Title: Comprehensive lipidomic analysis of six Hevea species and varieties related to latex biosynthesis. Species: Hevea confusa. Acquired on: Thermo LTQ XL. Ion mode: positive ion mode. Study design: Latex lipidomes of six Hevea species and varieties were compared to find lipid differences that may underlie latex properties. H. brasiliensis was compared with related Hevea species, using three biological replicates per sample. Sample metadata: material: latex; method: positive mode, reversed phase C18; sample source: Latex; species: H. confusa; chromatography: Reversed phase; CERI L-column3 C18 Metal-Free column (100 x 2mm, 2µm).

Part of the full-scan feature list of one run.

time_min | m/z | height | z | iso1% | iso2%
29.13 | 1546.5 | 1.6e4 | - | - | -
29.13 | 1447.4 | 1.5e4 | - | - | -
29.13 | 1445.4 | 1.3e4 | - | - | -
29.13 | 936.9 | 1.2e4 | 1 | 61 | -
29.20 | 1365.2 | 1.5e5 | 1 | 86 | -
29.20 | 1006.9 | 6.5e4 | 1 | 78 | 24
29.20 | 1393.2 | 3.4e4 | 1 | 110 | -
29.20 | 1520.4 | 3.3e4 | - | - | -
29.20 | 1034.9 | 2.9e4 | - | - | -
29.20 | 1421.4 | 1.9e4 | - | - | -
29.20 | 1519.9 | 1.8e4 | 1 | 140 | -
29.20 | 701.6 | 1.8e4 | - | - | -
29.20 | 1581.5 | 1.7e4 | 1 | 120 | -
29.20 | 1519.4 | 1.6e4 | - | - | -
29.20 | 1582.0 | 1.5e4 | 1 | 122 | -
29.20 | 1421.9 | 1.4e4 | - | - | -
29.20 | 1522.4 | 1.2e4 | - | - | -
29.20 | 1459.9 | 9.8e3 | - | - | -
29.26 | 1557.9 | 2.6e4 | - | - | -
29.26 | 1557.4 | 2.5e4 | 1 | 109 | -
29.26 | 1458.4 | 1.9e4 | - | - | -
29.33 | 1003.3 | 3.7e4 | - | - | -
29.33 | 1495.4 | 2.3e4 | 1 | 80 | -
29.33 | 1495.9 | 2.0e4 | 1 | 97 | -
29.33 | 1531.4 | 1.5e4 | - | - | -
29.33 | 1593.5 | 1.3e4 | - | - | -
29.40 | 1431.3 | 5.1e4 | 1 | 122 | -
29.40 | 715.2 | 2.5e4 | 1 | 46 | -
29.40 | 1533.4 | 2.1e4 | - | - | -
29.40 | 1532.9 | 2.0e4 | - | - | -
29.40 | 1470.9 | 1.3e4 | - | - | -
29.40 | 1460.3 | 1.2e4 | 1 | 131 | -
29.40 | 1129.9 | 1.0e4 | - | - | -
29.47 | 1569.4 | 2.2e4 | 1 | 71 | -
29.47 | 1569.9 | 2.0e4 | 1 | 83 | -
29.47 | 371.1 | 1.2e4 | - | - | -
29.53 | 1169.1 | 4.2e4 | 1 | 101 | -
29.60 | 1259.6 | 1.3e4 | 1 | 41 | -
29.67 | 1004.3 | 2.3e4 | - | - | -
29.74 | 1499.3 | 2.9e4 | 1 | 132 | -
29.80 | 697.2 | 1.5e4 | - | - | -
29.87 | 1237.1 | 2.7e4 | - | - | -
30.00 | 1249.2 | 9.9e3 | 1 | 107 | -
30.07 | 1567.4 | 1.7e4 | 1 | 143 | -
30.07 | 927.2 | 1.6e4 | - | - | -
30.20 | 700.6 | 2.3e4 | - | - | -
30.54 | 223.1 | 9.5e3 | - | - | -
30.88 | 468.8 | 1.7e4 | - | - | -
30.91 | 513.8 | 1.0e4 | - | - | -
30.98 | 663.5 | 2.2e4 | - | - | -
30.98 | 573.9 | 1.1e4 | - | - | -
30.98 | 408.8 | 1.0e4 | - | - | -
31.26 | 468.8 | 3.6e4 | - | - | -
31.26 | 513.8 | 1.7e4 | - | - | -
31.26 | 408.8 | 1.5e4 | - | - | -
31.26 | 404.8 | 1.0e4 | - | - | -
31.32 | 379.0 | 1.1e4 | - | - | -
31.32 | 393.1 | 1.0e4 | - | - | -
31.79 | 468.8 | 1.7e4 | - | - | -
